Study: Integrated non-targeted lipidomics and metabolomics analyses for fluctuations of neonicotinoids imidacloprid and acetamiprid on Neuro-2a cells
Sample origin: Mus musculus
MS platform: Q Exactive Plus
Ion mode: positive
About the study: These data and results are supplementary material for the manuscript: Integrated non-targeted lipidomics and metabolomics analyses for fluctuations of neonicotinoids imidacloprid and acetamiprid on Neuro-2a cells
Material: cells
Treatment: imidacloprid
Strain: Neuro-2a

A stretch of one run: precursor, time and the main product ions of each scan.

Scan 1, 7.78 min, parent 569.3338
strong (>30%): 254.963 323.062 405.140
medium (5-30%): 240.983 256.978 258.994 272.973 274.989 324.062 325.077 337.040 337.078 339.057 407.156

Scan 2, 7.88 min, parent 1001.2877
strong (>30%): 91.058 119.086 285.010 299.062 355.070 359.028
medium (5-30%): 73.047 167.055 286.010 300.062 356.071 357.068 360.029 361.026

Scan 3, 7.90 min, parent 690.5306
strong (>30%): 184.073 291.232
medium (5-30%): 116.071 165.128 235.169 292.235 347.258 352.284 365.268
weak (<5%): 86.097 185.077

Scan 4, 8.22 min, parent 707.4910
strong (>30%): 495.266 551.329
medium (5-30%): 55.030 366.300 439.204 607.391

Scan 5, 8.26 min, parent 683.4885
strong (>30%): 496.270 497.272 553.335
medium (5-30%): 98.105 118.050 440.205 441.212 495.266 498.275 552.332 609.399

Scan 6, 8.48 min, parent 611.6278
strong (>30%): 74.097
medium (5-30%): 91.058 239.095 282.279 285.010 299.062 355.070
weak (<5%): 75.100 299.306

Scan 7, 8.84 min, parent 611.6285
strong (>30%): 281.295 282.279 299.306 309.327 310.310
medium (5-30%): 74.097 91.058 239.095 283.283 285.010 300.310 311.314 327.337 328.340

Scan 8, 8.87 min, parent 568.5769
strong (>30%): 282.275 283.282 284.286 310.310 311.312 312.317
medium (5-30%): 281.295 282.300 299.306 300.309 301.313 309.326 328.340 329.343

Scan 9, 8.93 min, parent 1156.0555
strong (>30%): 587.549 588.552
medium (5-30%): 589.555
weak (<5%): 590.559

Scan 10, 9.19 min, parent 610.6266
strong (>30%): 282.279 299.306 310.310
medium (5-30%): 67.915 74.097 91.058 239.095 281.296 283.283 285.010 309.326 311.315 327.337 355.071

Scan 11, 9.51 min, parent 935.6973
strong (>30%): 263.201 291.232
medium (5-30%): 137.096 165.128 235.169 292.235 347.258
weak (<5%): 109.065 264.204

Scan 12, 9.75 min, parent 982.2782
strong (>30%): 91.058 167.056 239.095 291.232 292.235 299.062 359.028
medium (5-30%): 165.128 225.043 240.096 285.010 300.062 355.070 360.029

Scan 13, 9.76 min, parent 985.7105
strong (>30%): 291.232 347.258 677.476 985.710
medium (5-30%): 91.058 165.128 235.169 292.235 329.247 331.224 348.262 655.493 678.478
weak (<5%): 167.055

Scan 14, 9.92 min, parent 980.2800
strong (>30%): 291.232
medium (5-30%): 165.128 235.169 292.235 347.258

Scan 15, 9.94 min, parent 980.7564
strong (>30%): 291.232
medium (5-30%): 165.128 235.170 292.236 347.258

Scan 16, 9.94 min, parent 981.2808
strong (>30%): 291.232
medium (5-30%): 165.128 235.169 292.235 347.258
weak (<5%): 299.062

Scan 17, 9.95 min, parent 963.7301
strong (>30%): 291.232
medium (5-30%): 165.128 235.169 292.235 347.258
weak (<5%): 109.065

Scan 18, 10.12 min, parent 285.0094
strong (>30%): 268.979 285.009
medium (5-30%): 116.965 149.019 159.013 241.092 266.999 269.979 270.957
weak (<5%): 80.947 199.045

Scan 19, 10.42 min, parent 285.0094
strong (>30%): 268.979 285.009
medium (5-30%): 80.949 116.966 149.019 159.013 199.045 241.091 266.998 269.979 270.957

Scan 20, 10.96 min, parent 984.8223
strong (>30%): 184.074 291.232
medium (5-30%): 165.128 235.169 292.236 347.258

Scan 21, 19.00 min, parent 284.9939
strong (>30%): 149.019
medium (5-30%): 80.949 116.967 156.998 159.013 199.045 241.091

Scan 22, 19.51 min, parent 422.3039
strong (>30%): 80.948 90.977 158.964
medium (5-30%): 82.946 89.060 96.922 133.086 149.019 164.920 376.318
weak (<5%): 87.045 204.958 216.922 217.988

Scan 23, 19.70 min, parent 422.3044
strong (>30%): 80.949 90.977
medium (5-30%): 82.946 89.061 96.922 107.967 133.086 155.010 164.921 176.962 204.957 256.943 258.939
weak (<5%): 64.978

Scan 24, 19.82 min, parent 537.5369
strong (>30%): 80.949 90.977 167.056 282.279 299.062
medium (5-30%): 82.946 91.058 98.105 164.921 220.935 281.295 300.063 301.060 344.977

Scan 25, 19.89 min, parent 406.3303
strong (>30%): 90.977 360.324
medium (5-30%): 64.978 80.949 89.060 164.921 176.962 178.958 268.961 361.327 406.328
weak (<5%): 82.946

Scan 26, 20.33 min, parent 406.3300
strong (>30%): 90.977 360.324
medium (5-30%): 80.948 89.060 164.920 176.963 178.959 268.961 406.332
weak (<5%): 361.328

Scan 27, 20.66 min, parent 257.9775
strong (>30%): 104.107
medium (5-30%): 84.960 125.000 184.074 192.985 216.951 234.961
weak (<5%): 86.097 105.111 210.952
